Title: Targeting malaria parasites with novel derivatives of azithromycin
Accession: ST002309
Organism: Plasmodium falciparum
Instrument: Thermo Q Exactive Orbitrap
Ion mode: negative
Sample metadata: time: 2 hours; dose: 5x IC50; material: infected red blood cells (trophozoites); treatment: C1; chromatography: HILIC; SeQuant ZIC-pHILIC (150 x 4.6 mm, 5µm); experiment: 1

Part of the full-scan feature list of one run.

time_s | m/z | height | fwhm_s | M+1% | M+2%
450 | 474.236 | 8.9e6 | 4 | 27 | -
450 | 236.614 | 3.2e6 | 4 | 26 | -
450 | 201.125 | 2.3e6 | 4 | - | -
450 | 138.056 | 1.5e6 | 4 | - | -
450 | 886.570 | 1.4e6 | 4 | - | -
450 | 292.047 | 1.3e6 | 5 | - | -
450 | 248.057 | 1.1e6 | 4 | - | -
450 | 187.109 | 9.0e5 | 6 | - | -
450 | 550.250 | 8.6e5 | 4 | - | -
450 | 496.218 | 8.1e5 | 4 | - | -
450 | 134.047 | 8.0e5 | 4 | - | -
450 | 634.320 | 8.0e5 | 4 | - | -
450 | 129.056 | 6.9e5 | 4 | - | -
450 | 375.031 | 6.5e5 | 4 | 32 | -
450 | 221.093 | 5.1e5 | 4 | - | -
450 | 354.022 | 4.9e5 | 4 | - | -
450 | 314.029 | 4.3e5 | 4 | - | -
450 | 270.066 | 3.8e5 | 3 | - | -
450 | 440.252 | 3.7e5 | 3 | - | -
450 | 147.066 | 3.6e5 | 3 | - | -
450 | 235.109 | 3.6e5 | 4 | - | -
450 | 227.140 | 3.3e5 | 4 | - | -
450 | 298.190 | 3.0e5 | 3 | - | -
450 | 143.035 | 3.0e5 | 4 | - | -
451 | 419.994 | 3.8e5 | 5 | - | -
452 | 100.986 | 4.0e6 | 6 | - | -
463 | 100.986 | 4.6e6 | 11 | - | -
472 | 100.986 | 5.1e6 | 9 | - | -
473 | 308.125 | 4.7e5 | 20 | 17 | -
474 | 267.146 | 5.9e5 | 28 | - | -
480 | 217.119 | 7.6e5 | 43 | - | -
489 | 613.389 | 4.5e6 | 15 | 37 | 13
489 | 675.390 | 1.5e6 | 14 | 37 | 12
489 | 697.372 | 8.1e5 | 14 | 36 | 13
489 | 635.371 | 4.5e5 | 15 | 38 | 12
496 | 100.986 | 5.5e6 | 23 | - | -
510 | 100.986 | 6.4e6 | 8 | - | -
517 | 930.690 | 6.7e5 | 162 | - | -
521 | 300.135 | 3.8e5 | 30 | - | -
522 | 100.986 | 6.9e6 | 9 | - | -
538 | 100.986 | 7.5e6 | 17 | - | -
542 | 559.814 | 3.7e5 | 142 | - | -
543 | 738.758 | 3.6e5 | 90 | - | -
544 | 718.761 | 6.6e5 | 134 | 12 | -
549 | 100.986 | 7.7e6 | 13 | - | -
550 | 665.778 | 4.0e5 | 100 | - | -
550 | 173.093 | 3.7e5 | 25 | - | -
554 | 253.131 | 3.1e5 | 27 | 18 | -
559 | 771.743 | 3.1e5 | 99 | - | -
560 | 100.986 | 8.4e6 | 7 | - | -
560 | 347.886 | 2.1e6 | 166 | - | -
560 | 612.796 | 1.4e6 | 171 | - | -
561 | 579.811 | 3.8e5 | 144 | - | -
562 | 367.882 | 1.6e6 | 162 | - | -
562 | 824.725 | 1.3e6 | 161 | - | -
562 | 685.777 | 3.6e5 | 106 | - | -
568 | 100.986 | 9.3e6 | 20 | - | -
568 | 89.024 | 5.3e5 | 10 | - | -
571 | 908.707 | 3.2e5 | 104 | - | -
572 | 401.871 | 3.2e5 | 166 | - | -
574 | 89.024 | 9.0e5 | 6 | - | -
580 | 89.024 | 1.4e6 | 12 | - | -
581 | 415.183 | 1.2e6 | 18 | 21 | -
582 | 164.072 | 9.4e5 | 15 | 10 | -
587 | 100.986 | 9.4e6 | 8 | - | -
591 | 135.031 | 8.5e5 | 12 | - | -
592 | 157.013 | 3.6e5 | 12 | - | -
594 | 100.986 | 9.6e6 | 10 | - | -
597 | 440.887 | 5.3e5 | 78 | - | -
602 | 440.860 | 1.6e6 | 172 | - | -
602 | 295.907 | 3.5e5 | 85 | - | -
603 | 100.986 | 1.0e7 | 20 | - | -
606 | 546.823 | 5.2e5 | 173 | - | -
611 | 400.868 | 5.5e6 | 171 | - | -
612 | 128.035 | 9.8e5 | 18 | - | -
612 | 484.850 | 8.2e5 | 170 | - | -
614 | 438.236 | 4.0e5 | 21 | 29 | -
617 | 488.917 | 4.0e5 | 32 | - | -
620 | 130.087 | 2.0e6 | 15 | - | -
623 | 435.935 | 3.6e5 | 28 | - | -
624 | 576.966 | 1.3e6 | 26 | - | -
624 | 455.931 | 4.3e5 | 33 | - | -
624 | 472.005 | 3.8e5 | 23 | - | -
624 | 660.949 | 7.7e5 | 27 | - | -
626 | 647.100 | 5.3e5 | 14 | - | -
626 | 731.082 | 4.9e5 | 16 | - | -
627 | 237.132 | 1.3e6 | 7 | - | -
627 | 237.044 | 9.5e5 | 7 | - | -
627 | 237.059 | 6.9e5 | 14 | - | -
627 | 815.065 | 5.2e5 | 15 | - | -
627 | 477.188 | 4.4e5 | 10 | - | -
627 | 321.074 | 3.3e5 | 15 | - | -
628 | 471.002 | 2.9e6 | 24 | - | -
628 | 603.137 | 2.1e6 | 14 | 23 | 15
628 | 277.084 | 1.7e6 | 17 | 11 | -
628 | 625.118 | 1.6e6 | 13 | 26 | 14
628 | 541.136 | 3.6e5 | 14 | - | -
628 | 863.217 | 3.4e5 | 10 | - | -
629 | 237.091 | 1.9e8 | 17 | 8 | 4
629 | 259.073 | 3.7e7 | 18 | 9 | 5
629 | 689.428 | 6.5e6 | 17 | 41 | 14
629 | 299.092 | 5.0e6 | 16 | 11 | -
629 | 519.154 | 3.5e6 | 13 | 21 | 11
629 | 303.063 | 2.3e6 | 17 | 13 | -
629 | 257.058 | 1.1e6 | 20 | - | -
629 | 709.100 | 8.6e5 | 15 | 28 | -
629 | 510.991 | 8.3e5 | 25 | - | -
629 | 145.984 | 7.0e5 | 60 | - | -
629 | 581.154 | 5.6e5 | 10 | - | -
629 | 779.236 | 3.3e5 | 9 | 29 | -
629 | 511.023 | 3.1e5 | 10 | - | -
630 | 299.066 | 1.3e7 | 18 | 10 | 4
630 | 365.038 | 1.2e7 | 20 | 12 | 5
630 | 343.056 | 7.3e6 | 18 | 11 | 5
630 | 497.172 | 5.7e6 | 11 | 20 | 11
630 | 405.030 | 5.6e6 | 21 | 12 | 6
630 | 475.190 | 4.0e6 | 11 | 20 | -
630 | 449.020 | 2.1e6 | 21 | 18 | -
630 | 427.038 | 1.7e6 | 18 | 22 | -
630 | 915.596 | 1.5e6 | 15 | 54 | 24
630 | 387.046 | 8.3e5 | 17 | - | -
630 | 757.253 | 4.7e5 | 11 | - | -
630 | 463.259 | 3.7e5 | 7 | - | -
630 | 735.271 | 3.6e5 | 6 | - | -
631 | 237.116 | 1.4e6 | 17 | - | -
631 | 616.985 | 5.2e5 | 14 | - | -
632 | 100.986 | 9.2e6 | 5 | - | -
632 | 687.118 | 3.3e5 | 14 | - | -
633 | 554.984 | 1.8e6 | 23 | 18 | -
633 | 533.002 | 1.7e6 | 23 | - | -
633 | 237.071 | 9.7e5 | 15 | - | -
633 | 793.083 | 4.3e5 | 11 | - | -
634 | 259.129 | 5.9e5 | 17 | - | -
636 | 638.967 | 5.7e5 | 25 | - | -
636 | 766.913 | 3.2e5 | 12 | - | -
636 | 682.930 | 3.6e5 | 13 | - | -
637 | 146.046 | 3.5e5 | 19 | - | -
638 | 515.328 | 5.0e5 | 21 | - | -
638 | 455.932 | 4.7e5 | 13 | - | -
638 | 435.935 | 3.1e5 | 10 | - | -
647 | 335.900 | 3.2e5 | 71 | - | -
648 | 122.968 | 1.5e7 | 185 | - | -
648 | 140.978 | 5.6e6 | 218 | - | -
649 | 130.087 | 8.2e5 | 15 | - | -
650 | 228.932 | 2.0e7 | 159 | - | -
650 | 100.986 | 1.1e7 | 22 | - | -
650 | 294.904 | 9.8e6 | 78 | 4 | -
650 | 184.968 | 8.9e6 | 203 | - | -
650 | 334.896 | 7.7e6 | 73 | - | -
650 | 400.868 | 7.4e6 | 83 | - | -
650 | 166.957 | 6.1e6 | 171 | 3 | -
650 | 162.960 | 5.7e6 | 72 | - | -
650 | 312.914 | 4.4e6 | 80 | - | -
650 | 440.861 | 2.0e6 | 76 | - | -
650 | 272.922 | 2.0e6 | 82 | - | -
650 | 612.796 | 1.7e6 | 159 | 10 | -
650 | 506.832 | 1.6e6 | 99 | - | -
650 | 378.886 | 1.1e6 | 73 | 7 | -
650 | 268.924 | 1.1e6 | 68 | - | -
650 | 484.850 | 1.1e6 | 65 | - | -
650 | 440.887 | 5.8e5 | 64 | 7 | -
650 | 250.940 | 4.0e5 | 80 | - | -
650 | 314.900 | 3.1e5 | 68 | - | -
651 | 188.939 | 2.3e7 | 171 | 3 | 2
651 | 206.950 | 1.1e7 | 182 | - | -
652 | 246.943 | 4.5e5 | 76 | - | -
653 | 356.904 | 8.3e5 | 76 | - | -
654 | 401.871 | 4.1e5 | 82 | - | -
655 | 347.886 | 2.3e6 | 160 | - | -
656 | 824.725 | 1.2e6 | 158 | 15 | -
656 | 930.690 | 7.1e5 | 153 | - | -
656 | 546.823 | 5.6e5 | 88 | - | -
656 | 228.955 | 4.9e5 | 88 | - | -
657 | 100.986 | 1.1e7 | 17 | - | -
657 | 144.976 | 7.4e6 | 256 | - | -
657 | 367.882 | 1.7e6 | 159 | 8 | -
657 | 207.953 | 3.1e5 | 84 | - | -
658 | 718.761 | 6.2e5 | 148 | 15 | -
658 | 632.794 | 3.1e5 | 133 | - | -
659 | 382.173 | 1.2e6 | 20 | 24 | 3
659 | 404.155 | 4.1e5 | 21 | 22 | -
662 | 229.935 | 4.9e5 | 82 | - | -
663 | 230.936 | 3.2e5 | 77 | - | -
669 | 148.044 | 3.4e5 | 12 | - | -
672 | 771.742 | 3.5e5 | 115 | 9 | -
677 | 100.986 | 1.1e7 | 13 | - | -
679 | 389.877 | 3.1e5 | 94 | - | -
682 | 96.988 | 4.8e5 | 180 | - | -
685 | 185.093 | 1.4e6 | 22 | 10 | 6
689 | 332.146 | 4.3e5 | 18 | - | -
691 | 215.104 | 4.7e5 | 25 | - | -
694 | 738.758 | 3.3e5 | 120 | - | -
698 | 685.777 | 3.5e5 | 143 | - | -
705 | 665.778 | 4.0e5 | 132 | - | -
707 | 100.986 | 9.4e6 | 21 | - | -
708 | 579.811 | 3.9e5 | 142 | - | -
715 | 559.814 | 4.3e5 | 152 | - | -
722 | 225.099 | 4.1e5 | 16 | 10 | -
726 | 116.072 | 5.8e5 | 15 | - | -
727 | 100.986 | 7.6e6 | 11 | - | -
